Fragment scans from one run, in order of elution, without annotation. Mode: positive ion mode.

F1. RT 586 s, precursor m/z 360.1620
{"mz": 164.0767, "int": 1877}
{"mz": 163.0742, "int": 10000}
{"mz": 106.0350, "int": 415}
{"mz": 105.0329, "int": 2781}

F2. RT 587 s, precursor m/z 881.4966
{"mz": 879.6591, "int": 3715}
{"mz": 803.6222, "int": 2571}
{"mz": 802.6016, "int": 3430}
{"mz": 691.4882, "int": 2571}
{"mz": 573.8374, "int": 2762}
{"mz": 520.4539, "int": 3239}
{"mz": 519.4548, "int": 3715}
{"mz": 504.2895, "int": 2762}
{"mz": 449.2387, "int": 2857}
{"mz": 366.1447, "int": 2952}
{"mz": 365.1335, "int": 10000}
{"mz": 337.3073, "int": 3810}
{"mz": 337.1022, "int": 3715}
{"mz": 303.1744, "int": 2476}
{"mz": 270.2213, "int": 2762}
{"mz": 269.2444, "int": 7431}
{"mz": 177.0888, "int": 3144}
{"mz": 173.1549, "int": 4286}

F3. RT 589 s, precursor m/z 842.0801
{"mz": 840.1394, "int": 2541}
{"mz": 839.6406, "int": 6814}
{"mz": 839.1387, "int": 9475}
{"mz": 838.9069, "int": 855}
{"mz": 838.6350, "int": 10000}
{"mz": 485.3422, "int": 736}
{"mz": 429.2902, "int": 902}
{"mz": 366.1367, "int": 974}
{"mz": 365.1319, "int": 2683}
{"mz": 337.1049, "int": 1354}
{"mz": 291.2208, "int": 689}
{"mz": 289.2408, "int": 902}
{"mz": 279.0884, "int": 1093}
{"mz": 233.1667, "int": 1259}
{"mz": 175.1298, "int": 902}
{"mz": 173.1521, "int": 1947}
{"mz": 117.0904, "int": 1330}
{"mz": 115.1091, "int": 878}

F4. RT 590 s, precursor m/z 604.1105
{"mz": 602.5737, "int": 2335}
{"mz": 599.1343, "int": 958}
{"mz": 598.7899, "int": 898}
{"mz": 598.5943, "int": 839}
{"mz": 598.4886, "int": 869}
{"mz": 598.4507, "int": 1467}
{"mz": 587.9407, "int": 928}
{"mz": 381.1027, "int": 1707}
{"mz": 366.1390, "int": 2125}
{"mz": 365.1325, "int": 10000}
{"mz": 283.2611, "int": 1616}
{"mz": 272.1930, "int": 898}
{"mz": 261.1057, "int": 2306}
{"mz": 255.2278, "int": 3533}
{"mz": 175.1343, "int": 958}
{"mz": 142.1140, "int": 1437}
{"mz": 135.0003, "int": 1168}
{"mz": 107.9713, "int": 898}

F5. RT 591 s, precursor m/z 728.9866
{"mz": 727.4273, "int": 732}
{"mz": 727.0356, "int": 1098}
{"mz": 726.5376, "int": 4178}
{"mz": 726.0319, "int": 7450}
{"mz": 725.5288, "int": 10000}
{"mz": 725.0297, "int": 7475}
{"mz": 717.0125, "int": 581}
{"mz": 716.5189, "int": 606}
{"mz": 487.3188, "int": 657}
{"mz": 429.2880, "int": 619}
{"mz": 338.1011, "int": 707}
{"mz": 337.1011, "int": 1730}
{"mz": 301.2085, "int": 530}
{"mz": 243.1685, "int": 505}
{"mz": 232.1973, "int": 518}
{"mz": 173.1522, "int": 1275}
{"mz": 117.0870, "int": 492}
{"mz": 115.1100, "int": 505}

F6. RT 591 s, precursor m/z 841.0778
{"mz": 839.1370, "int": 10000}
{"mz": 838.6394, "int": 6084}
{"mz": 782.5536, "int": 979}
{"mz": 561.5406, "int": 742}
{"mz": 522.4176, "int": 771}
{"mz": 369.2682, "int": 771}
{"mz": 365.1389, "int": 2759}
{"mz": 338.1079, "int": 801}
{"mz": 289.2321, "int": 979}
{"mz": 269.2440, "int": 1127}
{"mz": 261.1101, "int": 801}
{"mz": 242.9264, "int": 801}
{"mz": 233.1747, "int": 1692}
{"mz": 231.1948, "int": 1306}
{"mz": 226.9526, "int": 1216}
{"mz": 175.1311, "int": 1157}
{"mz": 173.1519, "int": 2581}
{"mz": 117.0883, "int": 1454}

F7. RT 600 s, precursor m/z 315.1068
{"mz": 284.9185, "int": 518}
{"mz": 279.1646, "int": 496}
{"mz": 271.8879, "int": 540}
{"mz": 268.9097, "int": 540}
{"mz": 268.8510, "int": 540}
{"mz": 266.9095, "int": 833}
{"mz": 257.1127, "int": 563}
{"mz": 253.8301, "int": 518}
{"mz": 253.2191, "int": 540}
{"mz": 232.0659, "int": 540}
{"mz": 224.0706, "int": 540}
{"mz": 178.9595, "int": 563}
{"mz": 177.0901, "int": 6533}
{"mz": 150.0610, "int": 2568}
{"mz": 149.0581, "int": 10000}
{"mz": 133.0943, "int": 518}
{"mz": 123.0430, "int": 630}
{"mz": 105.0317, "int": 2793}

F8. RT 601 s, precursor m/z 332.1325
{"mz": 314.1812, "int": 429}
{"mz": 308.9314, "int": 412}
{"mz": 292.0152, "int": 412}
{"mz": 283.8848, "int": 412}
{"mz": 281.0546, "int": 446}
{"mz": 257.9792, "int": 429}
{"mz": 236.0137, "int": 480}
{"mz": 151.0675, "int": 720}
{"mz": 150.0618, "int": 1938}
{"mz": 149.0580, "int": 10000}
{"mz": 109.0993, "int": 412}
{"mz": 105.0325, "int": 3328}

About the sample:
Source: Homo sapiens
Acquired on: maXis
Material: skin swab
Study: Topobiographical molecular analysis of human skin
